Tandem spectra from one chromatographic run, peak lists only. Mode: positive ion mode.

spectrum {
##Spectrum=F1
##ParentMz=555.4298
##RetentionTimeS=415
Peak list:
(89.0606,2)
(133.0868,3)
(255.2326,100)
(256.2361,17)
(257.2401,2)
(537.4001,15)
(538.4033,4)
(555.4286,6)
}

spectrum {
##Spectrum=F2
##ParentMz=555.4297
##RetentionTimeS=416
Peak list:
(89.0601,3)
(133.0868,2)
(177.1125,1)
(255.2330,100)
(256.2361,16)
(257.2385,2)
(537.4006,15)
(538.4026,5)
(555.4291,6)
}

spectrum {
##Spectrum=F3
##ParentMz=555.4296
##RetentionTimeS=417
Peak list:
(89.0602,2)
(133.0861,3)
(177.1132,1)
(255.2329,100)
(256.2360,16)
(257.2391,2)
(537.3998,13)
(538.4044,5)
(555.4317,7)
}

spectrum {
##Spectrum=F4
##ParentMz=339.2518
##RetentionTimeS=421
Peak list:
(142.9566,7)
(149.1358,6)
(173.1340,7)
(302.0994,6)
(337.2121,6)
(337.2504,5)
(339.2555,100)
}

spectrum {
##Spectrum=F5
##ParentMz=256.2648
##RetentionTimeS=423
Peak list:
(88.0766,4)
(125.0985,1)
(133.0918,1)
(186.1874,1)
(210.1423,1)
(214.2551,1)
(238.2515,1)
(256.2649,100)
}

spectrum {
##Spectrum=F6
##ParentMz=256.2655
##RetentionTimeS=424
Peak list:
(83.0866,1)
(85.1032,1)
(88.0751,3)
(89.0783,1)
(102.0889,1)
(116.1089,2)
(145.9107,1)
(150.8359,2)
(235.8705,1)
(237.1829,1)
(240.1332,1)
(256.2640,100)
}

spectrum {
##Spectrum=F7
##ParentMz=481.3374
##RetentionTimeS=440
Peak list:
(83.0883,2)
(85.1016,4)
(87.0439,2)
(89.0607,19)
(90.0669,2)
(97.1026,2)
(102.0684,4)
(111.0749,1)
(121.1049,1)
(124.0869,1)
(131.0714,1)
(133.0848,16)
(134.0937,3)
(139.0722,1)
(144.0770,1)
(155.1019,4)
(165.1725,1)
(175.0967,2)
(177.1120,12)
(178.1158,2)
(187.1466,1)
(199.1237,2)
(221.1382,5)
(239.2336,2)
(265.1639,3)
(283.1654,2)
(283.2641,100)
(284.2673,27)
(285.2804,3)
(309.1850,1)
(340.2166,2)
(353.2188,2)
(362.2226,2)
(373.2285,1)
(421.2546,1)
(479.3290,12)
}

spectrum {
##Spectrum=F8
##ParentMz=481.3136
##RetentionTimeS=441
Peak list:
(80.0573,1)
(81.0726,1)
(85.1051,1)
(86.8708,1)
(87.0442,2)
(89.0615,11)
(95.0853,1)
(97.1030,1)
(102.0695,5)
(124.0810,2)
(131.0706,1)
(133.0860,18)
(134.0936,1)
(155.1013,3)
(168.1038,1)
(175.0964,2)
(177.1141,10)
(221.1357,2)
(230.8836,1)
(232.1203,1)
(239.2358,3)
(247.2498,1)
(283.2039,1)
(283.2634,100)
(284.2661,23)
(285.2627,1)
(286.2831,1)
(366.1707,1)
(397.3632,1)
(441.2651,1)
(455.3218,1)
(459.2800,1)
(478.3795,1)
(479.3356,7)
(481.3082,73)
}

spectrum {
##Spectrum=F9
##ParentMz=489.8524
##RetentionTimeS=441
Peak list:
(81.0715,2)
(83.0826,2)
(85.1030,3)
(89.0609,10)
(95.0838,4)
(103.0369,3)
(109.1020,1)
(123.1232,2)
(133.0846,8)
(155.0996,1)
(166.0944,1)
(171.1385,5)
(177.1114,2)
(182.9847,1)
(199.1246,1)
(199.1692,1)
(210.1211,2)
(221.1414,1)
(239.2343,4)
(255.2312,3)
(283.2030,1)
(283.2644,100)
(283.3540,1)
(284.2692,11)
(285.2635,2)
(333.1988,2)
(337.6589,1)
(373.2131,3)
(488.2930,6)
}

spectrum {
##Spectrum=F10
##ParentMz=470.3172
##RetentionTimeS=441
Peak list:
(89.0615,14)
(95.0853,3)
(133.0922,2)
(139.1502,2)
(165.1662,3)
(166.0926,3)
(175.0961,2)
(224.8271,1)
(239.2359,4)
(240.2456,2)
(257.1857,2)
(281.2641,2)
(282.7144,3)
(283.2641,100)
(284.2664,20)
(285.2107,2)
(285.2646,4)
(303.1316,2)
(309.1931,2)
(340.2157,2)
(351.7064,2)
(355.2765,2)
(358.2343,2)
(397.2573,2)
(411.3118,2)
(467.2714,2)
(470.3167,4)
}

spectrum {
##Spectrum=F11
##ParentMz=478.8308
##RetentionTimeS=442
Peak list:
(81.0704,1)
(85.1048,2)
(89.0596,18)
(109.1009,2)
(116.0690,1)
(123.1171,2)
(124.0804,2)
(133.0867,23)
(134.0911,3)
(155.1028,3)
(166.0956,3)
(171.1335,1)
(177.1101,11)
(199.1302,2)
(221.1366,2)
(239.2409,5)
(250.8572,2)
(254.1432,2)
(283.2134,2)
(283.2643,100)
(283.7493,2)
(284.2672,18)
(314.2107,2)
(314.7115,1)
(351.2041,2)
(351.7120,2)
(447.7600,2)
}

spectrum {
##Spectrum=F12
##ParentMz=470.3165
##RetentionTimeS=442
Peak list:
(81.0699,2)
(85.1041,1)
(89.0629,6)
(95.0866,6)
(109.1018,3)
(123.1171,2)
(133.0835,7)
(144.0765,2)
(155.1061,1)
(156.9468,1)
(166.0883,2)
(177.1134,3)
(188.1046,3)
(188.1287,1)
(221.1373,1)
(232.1252,2)
(239.2413,6)
(240.2389,1)
(253.1517,1)
(283.2631,100)
(284.2670,20)
(285.2696,3)
(309.1957,2)
(351.2007,2)
(377.2187,2)
(421.2317,1)
(470.3192,12)
}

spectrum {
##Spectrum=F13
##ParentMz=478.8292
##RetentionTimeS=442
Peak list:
(81.0692,2)
(85.1022,4)
(89.0611,14)
(97.1025,1)
(102.0698,1)
(133.0861,14)
(155.0986,2)
(171.1341,3)
(171.1595,1)
(175.1009,2)
(177.1137,9)
(199.1638,1)
(201.1206,1)
(227.1279,1)
(229.0714,2)
(237.1382,1)
(239.1947,2)
(239.2405,3)
(255.2276,2)
(256.2397,1)
(283.2643,100)
(284.2679,15)
(285.2679,2)
(296.2267,1)
(333.1952,2)
(353.2154,3)
(377.1870,1)
(414.3684,2)
(421.3046,1)
(470.3148,1)
(470.8203,1)
}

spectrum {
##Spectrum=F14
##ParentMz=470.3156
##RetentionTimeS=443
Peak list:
(85.0640,2)
(85.1016,5)
(87.0458,3)
(89.0611,21)
(95.0873,4)
(97.1021,5)
(125.1328,2)
(127.1481,2)
(133.0874,4)
(135.1126,2)
(144.0768,7)
(157.9888,2)
(166.0918,3)
(171.0674,2)
(177.1119,2)
(188.1057,2)
(238.1426,2)
(239.2352,4)
(281.2542,2)
(283.1828,2)
(283.2115,3)
(283.2632,100)
(284.2681,22)
(285.2680,2)
(287.1518,2)
(329.2361,2)
(333.1859,3)
(334.1967,2)
(351.2076,3)
(352.2091,3)
(464.9655,2)
(470.3148,10)
}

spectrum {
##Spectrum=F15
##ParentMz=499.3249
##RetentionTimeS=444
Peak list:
(89.0608,2)
(90.0622,1)
(95.0857,3)
(109.1022,2)
(123.1159,1)
(125.1342,1)
(133.0843,2)
(133.1052,1)
(144.0780,1)
(149.1321,1)
(161.1100,1)
(165.1661,2)
(171.1365,4)
(186.9963,1)
(210.1236,1)
(230.1119,1)
(232.1229,1)
(239.2435,1)
(257.2375,1)
(261.2588,5)
(283.2232,1)
(283.2644,26)
(284.2686,3)
(307.2601,2)
(319.2328,2)
(321.2876,2)
(380.2189,1)
(381.2928,2)
(408.2594,1)
(441.3183,3)
(442.3265,2)
(490.3573,1)
(492.3419,2)
(496.8164,3)
(497.3456,2)
(499.3237,100)
}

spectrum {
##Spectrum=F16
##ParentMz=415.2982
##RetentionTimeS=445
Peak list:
(83.0857,4)
(84.0878,3)
(85.1024,4)
(89.0634,9)
(99.1157,2)
(109.1044,4)
(123.1162,5)
(133.0870,30)
(137.1307,6)
(177.1127,22)
(177.1651,3)
(189.0421,4)
(199.1250,7)
(235.2431,8)
(239.1533,4)
(239.2391,14)
(240.2358,4)
(265.1632,3)
(267.0910,3)
(283.2633,100)
(283.6948,5)
(284.2673,10)
(286.8401,2)
(295.2652,3)
(327.7769,5)
(355.2052,5)
(355.2922,5)
(356.2842,4)
(371.2287,8)
(391.2984,4)
(397.2355,5)
(412.7672,4)
}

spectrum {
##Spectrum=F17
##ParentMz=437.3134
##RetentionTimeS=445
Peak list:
(81.0720,4)
(83.0876,2)
(85.1031,4)
(87.0460,5)
(89.0608,21)
(91.0768,3)
(98.9855,10)
(102.0662,5)
(107.0715,3)
(117.0007,4)
(123.1176,5)
(124.0812,8)
(128.1087,2)
(131.0667,6)
(133.0862,31)
(135.0997,2)
(148.0512,2)
(155.1022,8)
(177.1119,7)
(180.9799,3)
(199.1688,3)
(210.1218,4)
(219.1261,2)
(221.1205,2)
(227.1947,3)
(239.2479,2)
(255.2398,2)
(261.2721,3)
(265.1626,4)
(267.1476,3)
(283.0611,3)
(283.2637,100)
(284.2667,29)
(285.2825,2)
(319.2011,2)
(435.3544,3)
}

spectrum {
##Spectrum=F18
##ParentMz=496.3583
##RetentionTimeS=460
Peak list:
(87.0462,10)
(89.0621,48)
(99.0817,33)
(102.0706,11)
(117.0864,16)
(121.1010,12)
(124.0636,13)
(127.1151,10)
(133.0846,36)
(146.0931,15)
(155.0999,19)
(157.1246,11)
(166.1001,15)
(168.1048,12)
(175.0963,9)
(197.9627,9)
(233.1735,11)
(255.1954,11)
(256.2322,15)
(260.2513,9)
(276.1578,17)
(283.1866,9)
(283.2621,100)
(284.2275,14)
(284.2678,32)
(288.2456,11)
(298.6797,12)
(311.2830,16)
(316.2985,11)
(373.2241,10)
(398.3106,11)
(436.3517,9)
(459.2708,10)
(477.3880,21)
(490.7420,10)
(494.5762,15)
}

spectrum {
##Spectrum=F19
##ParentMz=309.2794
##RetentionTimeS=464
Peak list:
(79.0570,11)
(81.0732,5)
(84.0874,8)
(89.0622,5)
(127.0805,6)
(135.1187,5)
(179.1040,4)
(193.1597,4)
(200.8577,6)
(269.9665,3)
(270.2787,8)
(273.8916,5)
(292.1078,7)
(309.2829,100)
}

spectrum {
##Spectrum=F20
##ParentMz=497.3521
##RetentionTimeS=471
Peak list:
(87.0457,7)
(89.0605,28)
(90.0634,5)
(98.9870,7)
(121.1058,6)
(124.0817,6)
(133.0869,22)
(134.1078,6)
(171.1370,39)
(172.1441,5)
(175.0923,7)
(177.1108,13)
(178.1190,4)
(180.1800,4)
(196.0752,4)
(199.1243,6)
(215.1645,5)
(221.1470,6)
(227.1660,4)
(227.2009,33)
(228.1995,8)
(238.8512,5)
(254.2220,5)
(284.8174,5)
(311.2411,7)
(311.2944,84)
(312.2961,10)
(315.3009,8)
(317.3239,5)
(319.2729,5)
(415.2233,4)
(494.3135,4)
(495.5611,6)
(495.5963,5)
(495.8464,6)
(497.3479,100)
}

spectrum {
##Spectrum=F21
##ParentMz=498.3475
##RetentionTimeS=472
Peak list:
(87.0448,6)
(89.0616,28)
(90.0640,2)
(97.1041,2)
(98.0660,2)
(98.9869,2)
(102.0684,5)
(111.1199,2)
(117.0937,3)
(131.0695,3)
(133.0876,19)
(134.0928,4)
(147.0750,2)
(151.1497,4)
(154.1240,2)
(155.1024,4)
(155.9782,2)
(161.0415,2)
(171.1348,5)
(173.1513,2)
(177.1118,6)
(178.1137,4)
(194.0643,2)
(199.1266,4)
(221.1427,2)
(227.1999,3)
(289.8991,3)
(309.1928,4)
(311.2960,100)
(312.2964,39)
(313.3015,4)
(344.1624,3)
(376.0863,3)
(495.3262,4)
(495.8373,4)
(498.3548,19)
}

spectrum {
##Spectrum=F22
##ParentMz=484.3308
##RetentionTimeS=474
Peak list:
(81.0741,4)
(83.0876,7)
(85.1044,7)
(89.0591,5)
(90.0603,4)
(95.0867,6)
(97.1011,3)
(103.0749,3)
(111.1217,4)
(133.0872,3)
(135.1171,4)
(144.0767,13)
(153.1497,3)
(166.0888,8)
(171.1393,13)
(173.0787,4)
(177.1152,3)
(188.1102,5)
(227.2030,4)
(241.1335,3)
(265.2584,4)
(267.2655,4)
(311.2466,6)
(311.2961,100)
(312.3038,17)
(313.3032,15)
(314.3083,3)
(333.1927,5)
(343.3013,4)
(387.7793,4)
(404.1107,3)
(438.2508,3)
}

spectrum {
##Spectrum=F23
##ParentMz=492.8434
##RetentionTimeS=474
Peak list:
(81.0700,1)
(87.0442,3)
(89.0621,9)
(111.0747,2)
(131.0701,2)
(133.0875,19)
(155.0997,2)
(171.1397,2)
(175.0954,1)
(177.1131,8)
(199.1291,3)
(217.1056,1)
(221.1378,2)
(227.2050,1)
(249.9629,1)
(265.1657,2)
(267.2662,3)
(283.2707,2)
(297.2756,6)
(298.2805,2)
(311.2943,100)
(312.2966,18)
(313.3007,2)
(355.3235,1)
}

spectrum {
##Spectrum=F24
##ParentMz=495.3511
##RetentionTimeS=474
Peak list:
(85.1019,2)
(87.0452,2)
(89.0608,21)
(95.0858,1)
(97.1026,2)
(102.0664,1)
(111.1176,1)
(123.1175,1)
(124.0825,1)
(131.0709,3)
(133.0862,25)
(134.0860,1)
(155.0990,2)
(175.0988,1)
(177.1116,15)
(178.1169,1)
(199.1286,2)
(201.1134,1)
(221.1376,4)
(243.1539,2)
(265.1629,3)
(267.2649,1)
(283.1732,2)
(298.2808,2)
(309.1934,2)
(311.1802,2)
(311.2353,2)
(311.2952,100)
(312.2985,20)
(313.3019,3)
(327.2042,2)
(397.2473,1)
(441.2698,1)
}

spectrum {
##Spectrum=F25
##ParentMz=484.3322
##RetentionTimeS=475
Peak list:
(83.0885,4)
(89.0621,7)
(95.0860,9)
(97.1009,2)
(104.0448,2)
(113.1367,2)
(131.0733,3)
(133.0849,8)
(151.1272,2)
(151.1485,3)
(153.1743,3)
(166.0913,3)
(175.0932,2)
(184.1041,2)
(200.1865,2)
(232.1263,2)
(254.1427,3)
(265.1620,2)
(267.2672,9)
(268.2718,3)
(311.2402,4)
(311.2943,100)
(312.2986,27)
(313.3011,4)
(340.2193,2)
(377.2215,3)
(437.2487,2)
(443.2646,2)
(478.2409,2)
(481.2621,4)
(481.3439,3)
}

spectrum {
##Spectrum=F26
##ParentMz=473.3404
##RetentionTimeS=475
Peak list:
(80.0548,2)
(83.0836,1)
(85.1025,2)
(87.0300,1)
(87.0434,1)
(89.0598,21)
(90.0640,1)
(95.0889,4)
(97.1030,4)
(111.1155,1)
(117.0916,4)
(131.0723,2)
(133.0868,28)
(134.0875,4)
(155.1009,4)
(171.1376,4)
(175.0976,3)
(177.1131,24)
(178.1110,2)
(199.1261,2)
(199.1749,3)
(221.1426,4)
(224.1652,1)
(227.2007,3)
(243.1447,1)
(245.1222,1)
(267.2691,6)
(309.1965,1)
(311.2338,2)
(311.2956,100)
(312.2996,26)
(313.3045,2)
(470.9202,1)
(471.3300,3)
}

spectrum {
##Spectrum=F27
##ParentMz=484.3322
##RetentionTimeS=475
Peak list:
(81.0706,2)
(83.0871,3)
(89.0611,8)
(95.0838,5)
(97.1032,2)
(109.1017,5)
(111.1226,2)
(133.0909,2)
(144.0777,4)
(154.1793,2)
(164.1586,2)
(166.0894,3)
(167.0962,2)
(177.1129,3)
(178.1252,2)
(184.1665,2)
(188.1031,4)
(210.1137,3)
(241.2799,2)
(249.2554,3)
(267.2689,3)
(277.0154,2)
(299.2298,2)
(311.2180,4)
(311.2608,5)
(311.2947,100)
(312.2997,24)
(313.2988,3)
(340.7121,2)
(351.2080,2)
(377.2099,2)
(421.2375,3)
(469.3215,2)
(472.2878,2)
(481.2629,2)
}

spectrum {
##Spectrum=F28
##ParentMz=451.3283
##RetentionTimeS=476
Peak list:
(85.1035,3)
(87.0401,2)
(89.0604,27)
(98.9840,3)
(99.1162,2)
(112.1198,2)
(123.1190,4)
(131.0713,2)
(133.0849,29)
(134.0915,2)
(135.1143,2)
(155.0615,2)
(159.1167,2)
(171.1387,6)
(175.0975,2)
(177.1125,12)
(183.1749,4)
(196.0869,3)
(199.1245,3)
(220.0218,2)
(223.1666,2)
(227.0622,2)
(227.1734,3)
(227.2065,10)
(228.2034,4)
(229.8432,3)
(249.2637,4)
(267.2692,3)
(283.1629,3)
(311.2961,100)
(312.2398,2)
(312.3010,24)
(313.3046,2)
(335.6557,2)
(397.2523,2)
(449.3051,2)
}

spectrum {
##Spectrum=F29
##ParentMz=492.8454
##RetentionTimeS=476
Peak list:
(82.0830,1)
(87.0485,3)
(89.0608,17)
(95.0865,2)
(97.1033,2)
(102.0725,2)
(115.1130,2)
(122.0673,2)
(124.0829,3)
(131.0701,3)
(133.0878,31)
(177.1158,5)
(221.1378,3)
(227.1972,3)
(243.1637,2)
(251.1194,2)
(265.1635,3)
(267.2698,3)
(283.1721,2)
(283.2838,3)
(306.0818,2)
(311.2604,5)
(311.2957,100)
(312.2969,18)
(421.2583,2)
(433.3188,2)
(438.7459,2)
(467.8441,2)
(484.3416,2)
}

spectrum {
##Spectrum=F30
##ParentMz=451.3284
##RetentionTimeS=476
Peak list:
(81.0681,3)
(85.1016,3)
(88.9799,2)
(89.0603,39)
(95.0848,2)
(107.0624,3)
(110.1038,2)
(117.0910,2)
(131.0715,3)
(132.0758,2)
(133.0887,16)
(134.0916,3)
(161.1202,2)
(171.1327,2)
(177.1116,30)
(178.1284,4)
(179.1175,2)
(183.1744,8)
(184.1914,3)
(195.1265,2)
(221.1378,4)
(227.1776,5)
(227.1984,5)
(237.0128,2)
(265.1598,4)
(268.2695,5)
(309.1879,5)
(311.2946,100)
(312.2986,37)
(313.2980,5)
(315.6998,2)
(317.9345,2)
(318.1918,3)
(356.2339,3)
(441.2725,3)
(444.3875,3)
}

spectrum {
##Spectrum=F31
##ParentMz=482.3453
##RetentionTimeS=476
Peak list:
(80.0561,3)
(81.0685,6)
(83.0885,3)
(89.0596,13)
(91.0798,3)
(95.0722,3)
(103.0438,4)
(111.1254,3)
(113.0931,3)
(115.1102,3)
(131.0700,3)
(133.0867,7)
(166.0881,7)
(171.1389,3)
(175.1311,3)
(180.1891,4)
(188.1053,6)
(210.1140,4)
(219.1196,3)
(232.1319,3)
(250.2604,3)
(265.1747,3)
(267.2641,11)
(268.2749,4)
(296.2597,3)
(311.2972,100)
(311.7241,3)
(312.2952,25)
(313.3051,8)
(377.2100,7)
(411.2031,3)
(421.2357,3)
(463.4104,4)
(480.2669,3)
}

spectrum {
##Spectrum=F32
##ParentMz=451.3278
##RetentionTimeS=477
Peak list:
(81.0712,2)
(85.1040,3)
(87.0440,2)
(89.0607,30)
(90.0621,2)
(91.0793,2)
(95.0841,5)
(97.1027,3)
(98.1069,2)
(98.9840,2)
(102.0698,2)
(113.1325,3)
(117.1020,2)
(123.1253,2)
(124.0835,2)
(125.1344,2)
(131.0717,2)
(133.0860,33)
(137.0614,2)
(171.1379,7)
(177.1147,16)
(178.1208,1)
(183.1728,5)
(221.1373,6)
(222.1386,1)
(227.2021,10)
(239.1560,2)
(249.2515,2)
(267.2693,6)
(272.2139,2)
(311.2959,100)
(312.2990,21)
(313.3023,2)
(318.1962,3)
(347.9215,2)
(359.2826,2)
}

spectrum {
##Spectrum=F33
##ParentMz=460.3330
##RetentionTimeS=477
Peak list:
(82.0737,9)
(83.0863,24)
(87.0417,8)
(89.0653,12)
(109.0980,16)
(113.1311,7)
(133.0844,16)
(165.1620,6)
(177.1142,8)
(178.9905,11)
(216.1171,9)
(217.1101,8)
(233.1095,6)
(239.1425,10)
(239.1638,13)
(263.2638,6)
(267.2696,28)
(271.8389,7)
(283.2618,43)
(284.2621,23)
(289.1561,6)
(295.0053,10)
(310.9203,7)
(311.2933,100)
(312.2958,36)
(313.2997,10)
(356.3317,5)
(363.1656,10)
(401.2212,10)
(413.2458,8)
(441.3228,7)
(457.2943,12)
(458.0606,6)
(458.2841,8)
(458.4928,11)
}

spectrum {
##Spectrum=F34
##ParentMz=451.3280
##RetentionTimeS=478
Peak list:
(81.0709,4)
(85.1020,4)
(87.0455,5)
(89.0614,35)
(95.0886,10)
(97.1042,2)
(99.1154,3)
(123.1134,2)
(131.0687,3)
(133.0871,35)
(134.0926,2)
(155.1017,5)
(171.1403,3)
(172.1449,4)
(175.0959,3)
(177.1111,14)
(183.1712,2)
(184.1793,3)
(193.1865,3)
(199.1297,5)
(207.0406,5)
(219.1152,2)
(227.2012,4)
(265.1634,4)
(267.2723,14)
(268.2843,5)
(269.2810,4)
(309.1811,2)
(311.2961,100)
(312.2984,17)
(313.2990,6)
(327.2115,3)
(332.2254,2)
(371.2477,5)
(382.1255,4)
(449.3382,4)
}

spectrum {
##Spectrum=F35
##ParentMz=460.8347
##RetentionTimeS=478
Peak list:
(81.0705,3)
(87.0172,7)
(89.0541,13)
(95.0870,7)
(98.1060,8)
(99.1193,6)
(103.0405,7)
(133.0876,13)
(205.1072,7)
(249.2621,6)
(267.2677,13)
(279.1568,8)
(283.2639,100)
(283.9348,5)
(284.2704,17)
(287.1276,5)
(311.2344,4)
(311.2949,63)
(312.2879,20)
(331.1873,5)
(343.3428,4)
(356.1155,4)
(371.2277,6)
(443.3740,4)
}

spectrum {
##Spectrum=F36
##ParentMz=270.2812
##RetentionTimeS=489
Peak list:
(84.0801,3)
(109.1017,4)
(114.0033,5)
(252.2457,4)
(270.2802,100)
}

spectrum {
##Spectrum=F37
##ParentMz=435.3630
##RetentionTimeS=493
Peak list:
(83.0865,3)
(89.0588,9)
(98.9843,57)
(136.1326,6)
(145.0296,4)
(151.1014,6)
(157.1231,5)
(194.9973,5)
(265.0733,4)
(267.1703,6)
(268.1696,4)
(269.2721,3)
(282.1186,4)
(311.2948,100)
(312.2989,25)
(317.0960,4)
(352.1893,5)
(375.2798,3)
(417.3199,4)
(417.3569,9)
(418.3543,4)
(419.3624,3)
(433.2165,4)
(433.2980,7)
(433.6684,3)
(435.3622,3)
}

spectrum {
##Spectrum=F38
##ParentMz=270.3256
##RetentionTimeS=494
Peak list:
(84.0796,100)
(95.0856,38)
(97.1071,56)
(141.0934,35)
(151.1450,47)
(186.1134,36)
}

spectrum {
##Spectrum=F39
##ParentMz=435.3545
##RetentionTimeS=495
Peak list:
(89.0616,5)
(95.0863,3)
(98.9838,100)
(116.9953,10)
(125.1320,2)
(129.0571,3)
(134.0881,2)
(164.9932,2)
(170.0925,3)
(182.9749,3)
(195.9985,2)
(196.9735,3)
(197.0110,5)
(199.0088,4)
(199.1712,5)
(203.8822,3)
(214.0063,2)
(214.9778,2)
(236.1135,2)
(267.1868,3)
(268.1732,2)
(283.2666,4)
(311.2974,21)
(313.2882,2)
(314.1243,4)
(319.0099,3)
(324.9196,4)
(336.1979,3)
(351.1813,3)
(391.3456,3)
(433.3005,14)
(433.3871,2)
}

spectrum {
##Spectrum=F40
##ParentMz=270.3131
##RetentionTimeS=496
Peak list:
(85.1025,5)
(92.0506,8)
(98.0742,8)
(123.1181,10)
(183.1098,8)
(218.8728,8)
(219.8395,4)
(230.1403,4)
(233.2249,5)
(270.3160,100)
}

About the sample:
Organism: Homo sapiens
Instrument: maXis
Study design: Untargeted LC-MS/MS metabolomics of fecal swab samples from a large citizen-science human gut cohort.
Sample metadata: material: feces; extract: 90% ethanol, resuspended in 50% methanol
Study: AmericanGut3K dataset
